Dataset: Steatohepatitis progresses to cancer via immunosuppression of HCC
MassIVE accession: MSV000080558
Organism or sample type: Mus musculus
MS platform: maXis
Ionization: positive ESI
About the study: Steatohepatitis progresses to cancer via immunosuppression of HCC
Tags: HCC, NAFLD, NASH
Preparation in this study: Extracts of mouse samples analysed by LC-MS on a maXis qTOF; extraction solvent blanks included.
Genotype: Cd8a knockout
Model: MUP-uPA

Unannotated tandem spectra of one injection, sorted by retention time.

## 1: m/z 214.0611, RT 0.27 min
[83.065,3] [90.056,3] [129.106,2] [151.987,2] [156.047,2] [175.043,3] [190.060,2] [196.047,7] [198.020,2] [214.060,100]

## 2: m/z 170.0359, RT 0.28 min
[84.080,1] [124.088,2] [128.018,2] [151.047,1] [151.981,1] [152.028,23] [152.073,3] [165.023,1] [170.035,100]

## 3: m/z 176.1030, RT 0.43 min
[84.044,24] [97.077,3] [98.978,3] [101.071,6] [102.050,4] [112.041,4] [113.071,17] [114.079,4] [115.087,10] [116.071,16] [117.058,3] [118.087,6] [128.988,3] [129.064,4] [129.102,19] [130.052,20] [130.089,16] [131.003,12] [158.098,7] [159.078,91] [160.085,13] [176.099,100]

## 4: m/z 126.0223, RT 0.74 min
[84.960,31] [108.015,17] [126.023,100]

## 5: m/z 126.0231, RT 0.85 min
[79.053,12] [84.960,77] [108.012,11] [110.022,12] [126.023,100]

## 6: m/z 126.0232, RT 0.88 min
[82.063,7] [84.960,54] [126.023,100]

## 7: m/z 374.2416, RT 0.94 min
[84.082,19] [118.089,10] [127.092,9] [129.104,20] [130.088,10] [143.119,25] [147.107,9] [166.088,44] [169.104,12] [171.109,21] [184.103,14] [186.092,14] [186.125,10] [195.080,11] [201.125,12] [201.153,10] [204.138,49] [210.056,20] [228.135,10] [265.250,14] [357.296,22] [374.241,100]

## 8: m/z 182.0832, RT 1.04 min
[86.091,12] [97.969,15] [113.965,22] [116.988,13] [119.051,19] [123.043,45] [124.087,9] [129.104,23] [130.045,12] [131.975,9] [135.116,13] [136.076,100] [141.961,13] [147.051,14] [148.054,15] [152.097,9] [158.126,12] [159.969,94] [160.090,9] [165.055,83] [175.171,15] [182.080,96]

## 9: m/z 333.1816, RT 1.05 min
[120.082,71] [121.085,9] [149.063,7] [166.088,100] [167.091,11] [201.093,4] [317.175,3]

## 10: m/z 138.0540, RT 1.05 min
[77.979,46] [116.947,23] [119.037,48] [121.044,43] [138.052,100]

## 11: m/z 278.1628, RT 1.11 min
[104.056,10] [120.083,30] [130.048,13] [130.085,13] [131.019,14] [133.031,18] [145.076,25] [150.059,53] [177.099,12] [195.092,13] [202.113,13] [204.094,11] [214.143,51] [216.073,17] [234.099,17] [259.104,10] [260.150,100] [261.109,11] [261.154,10] [262.122,28] [262.162,10] [278.160,46]

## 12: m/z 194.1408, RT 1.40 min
[75.057,33] [86.095,50] [123.057,25] [128.068,24] [129.056,25] [134.034,22] [134.089,29] [135.045,30] [142.107,32] [144.070,35] [148.983,22] [149.109,28] [158.093,48] [164.104,27] [164.987,100] [175.122,32] [176.096,24] [178.058,31] [183.015,22] [186.122,27] [186.137,29] [187.128,23]

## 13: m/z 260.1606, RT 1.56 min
[83.061,11] [84.044,10] [84.079,14] [86.097,49] [129.068,11] [129.106,17] [130.051,9] [130.088,10] [132.104,40] [136.078,6] [140.071,6] [147.114,8] [171.118,8] [197.129,23] [214.145,24] [225.126,10] [242.151,62] [243.137,100] [244.116,9] [244.143,12] [244.167,8] [252.156,14]

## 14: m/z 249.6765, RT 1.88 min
[84.080,3] [86.096,100] [87.100,6] [129.105,5] [130.089,4] [136.074,3] [140.081,3] [158.094,6] [175.121,35] [199.183,69] [200.186,10] [227.177,17] [228.180,3]

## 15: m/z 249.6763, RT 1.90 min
[84.080,4] [86.096,100] [87.100,6] [115.087,3] [116.072,4] [129.104,4] [130.102,3] [147.115,4] [158.095,8] [175.121,49] [176.124,3] [199.183,81] [200.187,8] [227.177,26]

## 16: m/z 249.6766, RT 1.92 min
[84.082,4] [86.096,100] [87.098,3] [110.071,3] [112.085,4] [129.104,7] [147.115,4] [175.121,40] [176.125,6] [185.073,4] [199.183,63] [200.186,10] [227.178,17] [228.181,5] [248.153,4]

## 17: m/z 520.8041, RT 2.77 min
[86.097,7] [110.072,4] [120.081,8] [127.088,19] [129.103,4] [136.077,5] [155.083,31] [159.093,3] [169.137,7] [187.111,4] [203.108,4] [205.101,3] [229.123,3] [248.162,5] [252.139,6] [413.206,6] [503.308,7] [517.754,3] [518.290,10] [518.771,6] [519.263,14] [520.806,100]

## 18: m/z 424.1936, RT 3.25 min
[86.098,17] [110.074,3] [116.071,4] [120.081,8] [125.078,3] [129.105,4] [166.087,4] [168.139,4] [180.080,3] [180.105,63] [181.108,10] [196.059,3] [196.135,8] [213.163,4] [215.142,6] [301.155,3] [303.173,100] [304.175,15] [310.176,9] [422.224,4] [422.287,7] [424.195,6]

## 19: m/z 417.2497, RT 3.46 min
[86.096,100] [120.081,33] [129.102,15] [130.068,16] [143.118,28] [144.083,15] [147.093,15] [159.094,74] [166.086,14] [170.061,55] [171.116,32] [187.084,20] [193.099,35] [245.188,36] [258.162,40] [284.201,25] [286.157,74] [294.160,38] [321.187,24] [415.232,29] [415.292,41] [417.247,73]

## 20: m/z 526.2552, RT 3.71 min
[86.099,14] [104.054,8] [120.081,16] [133.033,7] [136.074,6] [147.112,7] [150.060,100] [151.064,7] [152.058,5] [173.132,9] [185.087,5] [215.143,16] [217.139,6] [229.151,8] [279.233,16] [523.244,7] [523.276,8] [523.309,6] [523.375,7] [524.258,7] [524.306,10] [524.376,6]

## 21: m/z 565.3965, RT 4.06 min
[86.097,2] [129.104,2] [158.095,6] [175.123,4] [197.132,1] [229.155,1] [353.241,1] [470.323,1] [484.310,1] [488.340,1] [562.365,1] [563.380,41] [565.397,100]

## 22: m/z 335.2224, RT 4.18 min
[107.084,37] [120.082,73] [122.095,66] [129.055,68] [129.108,39] [138.052,44] [169.107,36] [174.145,38] [207.074,35] [210.027,41] [223.144,44] [233.153,36] [253.187,36] [254.204,46] [272.204,37] [297.192,41] [317.190,39] [317.214,36] [319.234,43] [324.159,34] [325.152,100] [333.093,38]

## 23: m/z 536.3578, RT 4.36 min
[86.096,12] [145.103,10] [147.114,12] [213.129,8] [226.153,8] [311.160,6] [319.239,8] [355.269,6] [454.335,7] [483.370,12] [484.319,7] [501.369,15] [502.311,7] [518.331,9] [519.379,8] [520.350,9] [520.375,9] [533.298,9] [533.373,6] [534.311,6] [534.361,8] [536.361,100]

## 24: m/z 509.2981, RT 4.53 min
[86.095,9] [101.060,5] [120.068,14] [144.105,12] [153.094,6] [203.048,5] [213.083,5] [213.125,100] [214.130,14] [229.145,6] [235.153,6] [337.255,7] [353.246,6] [368.258,12] [394.239,9] [474.324,9] [492.339,6] [506.235,7] [506.298,6] [506.336,11] [507.319,8] [509.300,7]

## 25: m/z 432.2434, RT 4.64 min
[119.088,17] [139.115,15] [156.077,14] [159.120,17] [162.115,22] [173.122,14] [261.177,16] [271.208,15] [273.227,15] [293.214,53] [300.126,20] [311.227,19] [351.215,14] [353.237,21] [377.292,15] [395.302,46] [413.298,24] [414.229,41] [430.220,19] [430.268,44] [430.300,43] [432.241,100]

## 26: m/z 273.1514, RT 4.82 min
[117.069,24] [122.027,22] [122.120,24] [147.116,23] [159.120,24] [167.042,30] [177.140,28] [179.092,26] [213.092,24] [214.112,24] [222.117,35] [223.117,47] [224.119,35] [232.124,27] [235.054,26] [240.832,24] [241.129,89] [250.133,29] [262.147,38] [270.045,24] [271.149,100] [271.211,28]

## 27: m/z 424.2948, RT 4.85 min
[159.120,17] [161.135,16] [168.140,27] [196.135,43] [213.164,16] [247.173,15] [277.220,21] [309.220,43] [335.242,14] [351.232,15] [353.253,48] [354.254,15] [355.266,43] [369.246,20] [371.261,78] [372.265,16] [373.276,100] [374.274,27] [387.256,28] [389.271,60] [405.269,23] [407.280,32]

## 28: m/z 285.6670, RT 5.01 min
[156.064,16] [176.081,21] [177.093,13] [193.042,15] [199.068,15] [206.120,34] [212.081,12] [214.111,11] [215.121,59] [224.127,100] [233.137,69] [239.091,12] [241.140,12] [242.138,80] [245.143,30] [251.145,99] [257.111,13] [260.147,55] [263.155,35] [268.208,13] [269.112,19] [272.159,98]

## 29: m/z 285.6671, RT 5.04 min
[110.978,11] [128.061,17] [131.063,11] [147.120,13] [171.081,14] [179.037,12] [196.099,13] [197.111,28] [203.060,14] [206.114,18] [215.119,58] [224.130,100] [227.137,11] [233.133,59] [234.066,18] [242.139,48] [251.093,13] [260.144,29] [262.857,14] [263.158,26] [264.847,11] [272.158,44]

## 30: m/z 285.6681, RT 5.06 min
[81.070,13] [95.084,17] [144.065,11] [159.116,14] [185.088,19] [185.130,13] [187.104,18] [203.051,14] [206.118,24] [215.115,12] [224.126,100] [229.200,11] [233.133,72] [242.142,22] [251.144,48] [260.098,13] [260.144,28] [262.155,15] [268.844,11] [269.166,11] [272.155,14] [283.167,15]

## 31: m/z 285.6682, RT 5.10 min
[159.119,13] [167.086,14] [190.093,27] [196.118,14] [200.101,17] [206.117,43] [215.121,100] [224.127,83] [226.122,19] [227.133,14] [233.134,53] [242.142,43] [251.142,84] [253.205,17] [260.147,64] [263.107,14] [263.148,31] [269.158,17] [271.123,13] [272.126,13] [272.162,35] [274.162,21]

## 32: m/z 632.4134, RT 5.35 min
[159.116,4] [224.132,4] [345.180,6] [355.264,14] [373.283,6] [374.283,4] [393.209,5] [411.229,6] [419.273,5] [428.211,4] [429.232,11] [431.242,4] [447.244,37] [465.258,5] [483.267,8] [605.413,7] [614.418,6] [614.902,8] [623.899,6] [629.311,4] [629.412,4] [632.414,100]

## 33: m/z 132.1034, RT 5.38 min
[86.097,98] [132.103,100]

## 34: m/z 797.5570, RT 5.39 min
[159.118,4] [211.152,3] [213.165,4] [243.146,3] [245.158,7] [335.240,7] [337.258,4] [353.249,64] [354.251,16] [355.266,30] [356.271,6] [369.243,7] [371.260,100] [372.264,23] [373.276,24] [374.278,5] [387.254,7] [389.272,40] [390.274,11] [391.285,28] [392.291,6] [407.279,4]

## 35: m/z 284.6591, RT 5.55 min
[125.099,16] [133.103,15] [136.121,13] [165.092,12] [205.105,13] [206.113,12] [214.113,62] [218.123,18] [223.119,91] [224.124,38] [227.133,16] [232.124,100] [241.130,82] [247.245,13] [250.134,20] [253.137,48] [260.135,16] [262.149,28] [271.152,13] [273.151,22] [274.154,21] [282.158,13]

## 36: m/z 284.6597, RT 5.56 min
[85.064,8] [116.989,10] [123.081,11] [133.104,9] [167.070,10] [186.106,11] [187.148,8] [199.105,9] [214.115,23] [215.100,9] [223.119,79] [224.129,12] [232.126,100] [233.133,12] [241.128,26] [253.143,21] [259.139,32] [262.144,27] [263.151,10] [267.174,9] [271.150,27] [273.150,9]

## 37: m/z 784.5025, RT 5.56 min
[279.234,100] [280.237,19] [301.216,12] [319.230,8] [353.253,33] [354.248,10] [355.268,9] [371.261,50] [372.266,17] [373.276,15] [374.278,6] [377.235,11] [378.234,31] [379.242,8] [389.272,16] [390.281,7] [391.284,9] [392.290,6] [405.268,9] [424.305,58] [425.310,17] [429.265,20]

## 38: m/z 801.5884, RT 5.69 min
[213.166,4] [247.173,5] [337.253,6] [355.266,100] [356.268,28] [357.273,6] [371.261,3] [373.276,92] [374.279,20] [375.282,3] [389.268,3] [390.267,3] [391.285,18] [392.290,6]

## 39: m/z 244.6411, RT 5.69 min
[107.085,8] [131.093,7] [145.105,18] [147.117,9] [159.078,9] [169.076,13] [175.030,8] [177.086,11] [183.098,9] [185.136,6] [203.064,7] [203.106,10] [215.774,9] [224.126,70] [225.071,6] [225.126,6] [225.170,8] [226.118,10] [233.134,100] [234.135,6] [241.136,7] [242.138,99]

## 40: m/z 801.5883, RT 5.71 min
[213.166,5] [245.157,4] [337.253,3] [355.267,100] [356.268,30] [357.277,4] [373.277,79] [374.280,18] [391.286,16] [392.291,5]

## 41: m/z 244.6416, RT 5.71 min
[80.052,6] [83.083,7] [145.106,15] [151.076,6] [154.971,6] [157.021,8] [170.080,12] [170.114,7] [171.073,7] [183.120,7] [187.111,8] [190.095,12] [198.220,7] [205.016,6] [206.117,15] [211.178,9] [214.047,6] [215.125,22] [224.127,48] [225.130,7] [233.133,76] [242.139,100]

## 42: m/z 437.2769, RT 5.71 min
[99.083,17] [143.098,19] [147.100,14] [337.266,38] [355.265,100] [356.274,16] [373.273,22] [374.283,30] [382.234,19] [400.234,20] [401.253,15] [407.159,18] [409.184,84] [409.244,34] [409.483,22] [410.197,18] [417.299,20] [427.195,20] [428.197,26] [429.232,14] [435.229,14] [435.297,45]

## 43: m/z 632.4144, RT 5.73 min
[159.118,7] [255.214,4] [355.266,100] [356.269,31] [357.270,4] [373.279,32] [374.276,8] [393.213,10] [411.221,19] [412.228,5] [428.775,5] [429.234,21] [447.244,29] [448.248,10] [465.254,58] [466.256,14] [483.263,10] [614.914,6] [623.411,16] [623.913,14] [624.412,10] [632.414,42]

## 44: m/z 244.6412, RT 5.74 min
[93.070,5] [117.072,4] [152.076,6] [157.104,5] [169.101,7] [170.079,5] [171.090,5] [176.081,5] [185.051,9] [197.090,7] [199.147,5] [203.102,8] [206.115,7] [215.119,5] [221.076,5] [224.069,6] [224.127,25] [225.132,7] [233.133,66] [233.837,4] [235.123,7] [242.139,100]

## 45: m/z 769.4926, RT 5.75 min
[213.160,4] [279.235,28] [280.234,4] [337.254,3] [355.266,100] [356.268,28] [373.276,89] [374.280,27] [375.288,5] [391.286,11] [392.289,3] [751.480,3]

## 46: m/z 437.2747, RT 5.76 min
[139.051,11] [146.103,8] [161.101,10] [201.168,9] [227.179,9] [355.264,100] [356.273,26] [357.270,10] [377.264,10] [391.231,15] [400.215,15] [400.735,11] [409.189,13] [410.179,11] [411.212,11] [418.277,10] [419.271,10] [420.260,9] [430.232,13] [434.330,10] [435.246,12] [435.288,74]

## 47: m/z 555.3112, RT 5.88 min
[85.028,3] [95.085,3] [123.119,3] [130.087,3] [144.104,8] [161.134,3] [164.041,4] [166.087,3] [173.134,3] [243.147,3] [257.164,3] [267.160,4] [274.114,3] [279.138,3] [279.233,6] [333.212,3] [357.283,7] [520.337,3] [536.217,3] [552.337,5] [553.333,4] [555.312,100]

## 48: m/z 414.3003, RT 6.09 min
[81.070,18] [85.028,22] [95.084,18] [119.090,21] [137.135,24] [145.102,37] [147.121,34] [169.105,26] [173.129,20] [207.138,22] [209.059,21] [225.169,37] [271.234,28] [357.284,35] [375.289,22] [395.294,22] [396.294,22] [397.268,33] [397.324,22] [412.274,36] [412.308,69] [414.303,100]

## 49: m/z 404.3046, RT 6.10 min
[133.105,37] [135.117,32] [145.104,32] [197.137,31] [227.132,34] [229.152,71] [245.141,32] [253.153,33] [260.214,30] [269.179,78] [277.215,76] [293.227,33] [295.232,30] [351.253,70] [353.248,82] [357.175,100] [358.176,37] [369.271,49] [371.261,67] [387.264,32] [389.267,36] [402.740,32]

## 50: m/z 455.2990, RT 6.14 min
[81.070,9] [109.098,7] [119.072,8] [129.106,7] [133.070,7] [133.105,9] [135.118,9] [145.103,8] [163.114,8] [217.127,8] [251.205,14] [260.172,8] [275.200,10] [337.212,11] [399.290,7] [408.286,8] [418.254,8] [421.266,9] [453.188,19] [453.255,7] [453.367,8] [455.299,100]

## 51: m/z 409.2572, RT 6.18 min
[119.083,5] [121.102,5] [123.117,6] [161.133,4] [177.131,4] [189.167,7] [200.155,5] [215.143,4] [231.178,5] [269.139,4] [339.265,6] [354.257,6] [355.260,13] [357.282,44] [358.277,5] [371.264,5] [373.274,12] [389.275,6] [391.288,7] [407.243,8] [407.273,7] [409.258,100]

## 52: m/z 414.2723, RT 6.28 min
[135.117,10] [147.117,6] [149.133,4] [161.136,4] [173.136,4] [195.143,6] [201.170,3] [203.178,4] [213.176,4] [235.170,6] [261.184,4] [269.201,3] [275.203,3] [339.269,6] [357.280,36] [358.284,13] [375.295,10] [395.297,9] [411.763,4] [412.283,4] [412.320,4] [414.272,100]

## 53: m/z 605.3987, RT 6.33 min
[161.133,11] [309.260,16] [355.269,43] [357.278,13] [373.277,17] [391.289,11] [392.246,28] [392.749,27] [393.249,14] [401.254,67] [401.757,64] [410.262,77] [410.760,32] [411.226,22] [411.262,13] [411.766,12] [429.230,39] [430.235,14] [447.244,90] [448.247,14] [603.359,12] [605.396,100]

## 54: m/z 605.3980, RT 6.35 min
[149.135,9] [309.270,13] [355.264,17] [357.276,11] [373.279,16] [392.251,30] [392.754,24] [401.254,47] [401.760,23] [402.266,11] [409.252,10] [410.261,36] [410.761,13] [411.224,18] [412.223,16] [429.233,19] [447.243,37] [448.242,8] [465.249,12] [603.346,15] [603.403,13] [605.397,100]

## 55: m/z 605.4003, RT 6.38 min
[147.125,17] [149.133,17] [159.122,22] [213.161,16] [277.232,16] [355.264,29] [392.243,50] [392.759,29] [401.254,31] [401.759,41] [402.248,29] [410.260,39] [429.238,18] [432.310,19] [443.217,17] [446.333,16] [447.242,24] [602.402,34] [603.356,16] [603.387,18] [603.430,25] [605.393,100]

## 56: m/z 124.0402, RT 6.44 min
[112.041,4] [124.040,100]

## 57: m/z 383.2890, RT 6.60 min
[83.084,12] [133.103,9] [135.115,9] [147.120,10] [159.121,20] [171.122,9] [173.132,20] [187.149,12] [189.170,9] [200.155,8] [213.038,14] [222.152,10] [227.183,10] [229.141,9] [255.214,9] [293.214,18] [329.249,15] [335.155,11] [347.255,10] [367.251,20] [381.240,10] [383.288,100]

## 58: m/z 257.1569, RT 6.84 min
[81.067,15] [83.083,10] [93.070,20] [109.101,14] [130.044,10] [150.063,11] [166.106,11] [175.155,15] [177.088,15] [177.124,10] [178.094,16] [187.112,9] [188.111,10] [190.097,11] [197.102,11] [216.135,25] [225.266,10] [234.140,100] [237.143,22] [243.144,15] [246.153,57] [255.151,9]

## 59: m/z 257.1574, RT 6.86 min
[109.101,20] [133.102,23] [140.049,17] [164.087,22] [170.079,22] [171.044,20] [171.086,32] [175.078,20] [178.094,19] [184.094,25] [197.105,23] [207.117,25] [221.074,17] [225.137,98] [233.133,18] [234.145,64] [237.086,15] [238.156,22] [243.137,22] [246.150,100] [247.164,20] [249.117,16]

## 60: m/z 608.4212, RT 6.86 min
[161.137,7] [215.186,6] [221.159,8] [243.215,6] [261.189,6] [357.280,100] [358.281,22] [359.286,6] [395.229,12] [412.272,9] [413.241,36] [414.243,8] [431.249,52] [432.255,7] [447.243,6] [449.260,53] [450.265,8] [467.270,25] [468.270,5] [590.410,6] [599.422,14] [608.421,84]
